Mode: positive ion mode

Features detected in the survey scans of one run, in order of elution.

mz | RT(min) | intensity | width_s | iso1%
346.129 | 1.52 | 3.7e1 | 4 | -
348.077 | 1.52 | 1.9e1 | 4 | -
113.966 | 1.55 | 3.1e1 | 10 | -
256.135 | 1.55 | 2.3e1 | 5 | -
128.955 | 1.56 | 2.4e1 | 5 | -
130.970 | 1.57 | 2.5e1 | 4 | -
250.050 | 1.58 | 1.3e1 | 5 | -
158.009 | 1.58 | 1.2e1 | 3 | -
164.076 | 1.58 | 9.1e0 | 5 | -
170.089 | 1.59 | 1.0e1 | 5 | -
322.589 | 1.60 | 1.9e1 | 4 | -
143.964 | 1.60 | 1.4e1 | 7 | -
120.067 | 1.62 | 1.3e1 | 6 | -
157.021 | 1.62 | 1.4e1 | 6 | -
228.974 | 1.63 | 5.1e1 | 4 | -
323.088 | 1.63 | 1.8e1 | 3 | -
155.036 | 1.64 | 1.1e1 | 5 | -
182.971 | 1.64 | 1.0e1 | 3 | -
644.174 | 1.64 | 9.1e0 | 6 | -
189.045 | 1.66 | 1.4e1 | 5 | -
292.148 | 1.66 | 1.3e1 | 3 | -
127.042 | 1.67 | 1.3e1 | 13 | -
514.135 | 1.68 | 2.8e1 | 5 | 29
330.060 | 1.68 | 1.7e1 | 5 | -
568.151 | 1.69 | 1.2e1 | 4 | -
113.969 | 1.71 | 2.5e1 | 10 | -
128.955 | 1.72 | 3.2e1 | 8 | -
130.053 | 1.73 | 5.0e1 | 9 | -
143.961 | 1.73 | 1.5e1 | 5 | -
172.062 | 1.73 | 1.6e1 | 3 | -
643.183 | 1.75 | 3.2e1 | 4 | -
148.065 | 1.76 | 1.5e1 | 4 | -
158.967 | 1.78 | 5.3e1 | 9 | -
143.965 | 1.78 | 1.5e1 | 6 | -
323.090 | 1.79 | 2.6e1 | 4 | -
117.938 | 1.79 | 1.6e1 | 11 | -
514.134 | 1.80 | 2.3e1 | 6 | -
145.934 | 1.81 | 1.6e1 | 3 | -
292.033 | 1.81 | 1.3e1 | 3 | -
158.005 | 1.81 | 1.2e1 | 8 | -
360.147 | 1.81 | 1.0e1 | 4 | -
673.175 | 1.82 | 1.2e1 | 5 | -
308.090 | 1.83 | 1.6e1 | 4 | -
542.072 | 1.84 | 4.3e1 | 2 | -
267.069 | 1.84 | 1.4e1 | 3 | -
114.975 | 1.84 | 1.2e1 | 3 | -
666.091 | 1.87 | 2.2e1 | 4 | -
484.121 | 1.88 | 5.0e1 | 5 | -
308.085 | 1.88 | 4.9e1 | 4 | -
217.957 | 1.88 | 3.5e1 | 2 | -
213.985 | 1.88 | 3.4e1 | 3 | -
152.062 | 1.89 | 4.9e1 | 3 | -
189.961 | 1.89 | 4.1e1 | 3 | -
290.985 | 1.89 | 3.5e1 | 3 | -
145.967 | 1.89 | 1.0e1 | 3 | -
221.098 | 1.89 | 2.9e1 | 2 | -
213.988 | 1.89 | 2.6e1 | 5 | -
130.972 | 1.91 | 3.5e1 | 12 | -
186.958 | 1.91 | 1.4e1 | 2 | -
113.968 | 1.92 | 4.3e1 | 10 | -
322.599 | 1.92 | 1.0e1 | 4 | -
322.090 | 1.93 | 1.9e1 | 4 | -
142.051 | 1.93 | 1.4e1 | 3 | -
145.934 | 1.93 | 1.0e1 | 4 | -
121.068 | 1.98 | 4.8e1 | 3 | -
241.161 | 2.00 | 2.0e1 | 3 | -
307.090 | 2.00 | 1.6e1 | 4 | -
702.156 | 2.00 | 1.4e1 | 3 | -
161.013 | 2.01 | 1.4e1 | 3 | -
780.331 | 2.02 | 2.5e1 | 3 | -
307.084 | 2.07 | 1.6e1 | 4 | -
239.106 | 2.08 | 2.3e1 | 3 | -
117.937 | 2.08 | 1.0e1 | 6 | -
141.962 | 2.09 | 4.2e1 | 4 | -
100.510 | 2.10 | 9.1e0 | 4 | -
348.085 | 2.11 | 1.0e1 | 4 | -
246.149 | 2.12 | 1.2e1 | 4 | -
141.963 | 2.13 | 5.2e1 | 16 | -
186.965 | 2.13 | 1.9e1 | 5 | -
338.083 | 2.17 | 1.9e1 | 2 | -
229.162 | 2.17 | 3.5e1 | 3 | -
143.963 | 2.19 | 1.3e1 | 4 | -
570.142 | 2.20 | 1.4e1 | 5 | -
112.967 | 2.20 | 1.1e1 | 2 | -
111.025 | 2.22 | 1.9e1 | 12 | -
102.014 | 2.24 | 1.1e1 | 6 | -
113.969 | 2.25 | 4.8e1 | 4 | -
412.052 | 2.25 | 1.2e1 | 4 | -
112.959 | 2.26 | 1.1e1 | 3 | -
335.139 | 2.27 | 3.1e1 | 3 | -
143.962 | 2.29 | 1.2e1 | 8 | -
128.957 | 2.31 | 4.3e1 | 3 | -
286.148 | 2.33 | 1.8e1 | 5 | -
120.084 | 2.33 | 1.1e1 | 3 | -
142.975 | 2.34 | 9.1e0 | 4 | -
114.975 | 2.35 | 1.6e1 | 5 | -
102.014 | 2.36 | 1.1e1 | 2 | -
271.085 | 2.38 | 1.8e1 | 5 | -
145.934 | 2.39 | 1.0e1 | 3 | -
130.971 | 2.41 | 4.9e1 | 35 | -
